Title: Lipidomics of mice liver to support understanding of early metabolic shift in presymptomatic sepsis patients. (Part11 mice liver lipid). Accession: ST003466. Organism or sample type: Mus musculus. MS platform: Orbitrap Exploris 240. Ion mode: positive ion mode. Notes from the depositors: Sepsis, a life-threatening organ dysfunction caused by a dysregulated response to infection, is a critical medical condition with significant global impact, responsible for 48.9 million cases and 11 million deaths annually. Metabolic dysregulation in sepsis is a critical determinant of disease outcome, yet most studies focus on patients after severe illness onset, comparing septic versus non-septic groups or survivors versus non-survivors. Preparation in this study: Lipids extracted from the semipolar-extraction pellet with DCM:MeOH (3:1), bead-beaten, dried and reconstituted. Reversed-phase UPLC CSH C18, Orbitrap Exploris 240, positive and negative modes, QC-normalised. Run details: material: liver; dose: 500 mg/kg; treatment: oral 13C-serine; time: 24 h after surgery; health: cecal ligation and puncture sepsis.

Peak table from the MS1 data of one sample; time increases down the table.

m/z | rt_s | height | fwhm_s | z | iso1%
462.379 | 86 | 2.7e5 | 3 | - | -
439.303 | 86 | 1.8e5 | 3 | - | -
620.392 | 86 | 1.7e5 | 7 | 1 | 50
357.300 | 86 | 1.5e5 | 3 | - | -
490.389 | 87 | 2.2e5 | 3 | 1 | 38
487.352 | 88 | 4.2e5 | 3 | 1 | 24
424.363 | 88 | 3.0e5 | 4 | 1 | 24
502.291 | 88 | 1.7e5 | 4 | 1 | 29
368.352 | 90 | 7.6e5 | 3 | 1 | 27
387.205 | 90 | 2.1e5 | 3 | - | -
363.311 | 90 | 1.9e5 | 3 | - | -
548.371 | 90 | 4.6e5 | 3 | 1 | 34
523.098 | 90 | 2.2e5 | 3 | 1 | 46
324.290 | 90 | 1.6e5 | 3 | - | -
540.124 | 90 | 1.5e5 | 3 | - | -
380.337 | 90 | 1.5e5 | 4 | - | -
412.379 | 92 | 3.6e5 | 3 | 1 | 27
319.284 | 92 | 1.7e5 | 4 | - | -
355.070 | 93 | 2.2e5 | 3 | 1 | 30
654.332 | 94 | 1.2e6 | 3 | 1 | 38
710.395 | 94 | 5.5e5 | 4 | 1 | 38
682.364 | 94 | 4.1e5 | 4 | 1 | 39
637.306 | 94 | 3.3e5 | 3 | 1 | 35
696.379 | 94 | 1.4e5 | 4 | 1 | 37
482.361 | 94 | 1.2e5 | 5 | 1 | 32
466.390 | 97 | 1.4e5 | 4 | 1 | 36
259.206 | 98 | 9.5e5 | 3 | 1 | 20
219.174 | 99 | 4.9e5 | 5 | 1 | 11
504.390 | 99 | 3.5e5 | 3 | 1 | 28
532.421 | 99 | 2.3e5 | 3 | 1 | 31
441.321 | 99 | 2.0e5 | 3 | 1 | 24
481.314 | 99 | 1.5e5 | 3 | 1 | 21
381.300 | 99 | 1.4e5 | 3 | - | -
468.309 | 100 | 2.5e5 | 4 | 1 | 28
650.440 | 103 | 3.6e5 | 6 | 1 | 39
462.314 | 104 | 1.7e5 | 4 | 1 | 27
382.368 | 108 | 1.0e6 | 3 | 1 | 27
358.368 | 108 | 1.8e5 | 4 | 1 | 23
300.290 | 109 | 4.2e5 | 4 | 1 | 23
428.374 | 111 | 3.5e5 | 5 | 1 | 27
523.097 | 112 | 1.5e5 | 3 | 1 | 54
676.310 | 113 | 1.9e5 | 4 | - | -
678.296 | 113 | 1.8e5 | 4 | - | -
660.286 | 113 | 1.6e5 | 4 | - | -
543.342 | 113 | 1.6e5 | 7 | 2 | 68
507.364 | 113 | 1.3e5 | 4 | - | -
662.322 | 114 | 1.2e6 | 3 | 1 | 39
608.323 | 114 | 7.2e5 | 5 | 1 | 38
427.303 | 114 | 6.5e5 | 3 | 1 | 24
634.327 | 114 | 4.0e5 | 3 | 1 | 27
450.379 | 114 | 3.7e5 | 3 | 1 | 15
562.327 | 114 | 3.2e5 | 4 | 1 | 38
387.310 | 114 | 3.0e5 | 3 | - | -
443.277 | 114 | 1.6e5 | 3 | - | -
738.281 | 114 | 1.6e5 | 5 | - | -
628.499 | 114 | 1.5e5 | 5 | - | -
608.390 | 114 | 1.3e5 | 7 | - | -
630.306 | 115 | 1.8e5 | 5 | - | -
614.340 | 115 | 1.2e5 | 5 | - | -
584.473 | 115 | 2.1e5 | 5 | 1 | 30
454.389 | 115 | 1.3e5 | 5 | - | -
326.305 | 117 | 1.2e5 | 3 | - | -
268.218 | 118 | 2.5e5 | 4 | - | -
271.206 | 118 | 2.0e5 | 3 | - | -
550.387 | 119 | 1.2e6 | 5 | 1 | 28
540.447 | 119 | 2.3e5 | 7 | - | -
570.458 | 119 | 2.1e5 | 5 | - | -
299.062 | 119 | 8.0e5 | 4 | - | -
224.063 | 119 | 6.0e5 | 3 | - | -
225.061 | 119 | 4.3e5 | 3 | - | -
464.314 | 119 | 3.7e5 | 5 | 1 | 37
536.166 | 119 | 1.4e5 | 5 | - | -
445.120 | 120 | 1.2e6 | 4 | - | -
297.082 | 120 | 9.7e5 | 4 | 1 | 19
568.191 | 120 | 9.3e5 | 5 | - | -
225.043 | 120 | 8.7e5 | 4 | - | -
504.306 | 120 | 8.1e5 | 5 | 1 | 34
375.095 | 120 | 7.6e5 | 4 | 1 | 31
446.120 | 120 | 6.4e5 | 4 | - | -
281.053 | 120 | 5.1e5 | 4 | - | -
581.188 | 120 | 4.1e5 | 3 | - | -
566.277 | 120 | 3.9e5 | 5 | - | -
570.190 | 120 | 3.8e5 | 5 | - | -
248.059 | 120 | 3.3e5 | 4 | - | -
503.108 | 120 | 3.1e5 | 3 | - | -
626.215 | 120 | 3.0e5 | 5 | - | -
227.022 | 120 | 2.9e5 | 4 | - | -
588.259 | 120 | 2.8e5 | 4 | - | -
598.189 | 120 | 2.8e5 | 3 | - | -
227.451 | 120 | 2.5e5 | 5 | - | -
225.131 | 120 | 2.3e5 | 5 | - | -
447.118 | 120 | 2.1e5 | 4 | - | -
341.305 | 120 | 2.1e5 | 5 | - | -
267.000 | 120 | 1.8e5 | 5 | - | -
350.254 | 120 | 1.6e5 | 20 | - | -
354.285 | 120 | 1.5e5 | 37 | - | -
203.086 | 121 | 9.0e5 | 3 | - | -
315.093 | 121 | 6.9e5 | 4 | - | -
569.192 | 121 | 6.1e5 | 4 | - | -
370.368 | 121 | 4.9e5 | 3 | - | -
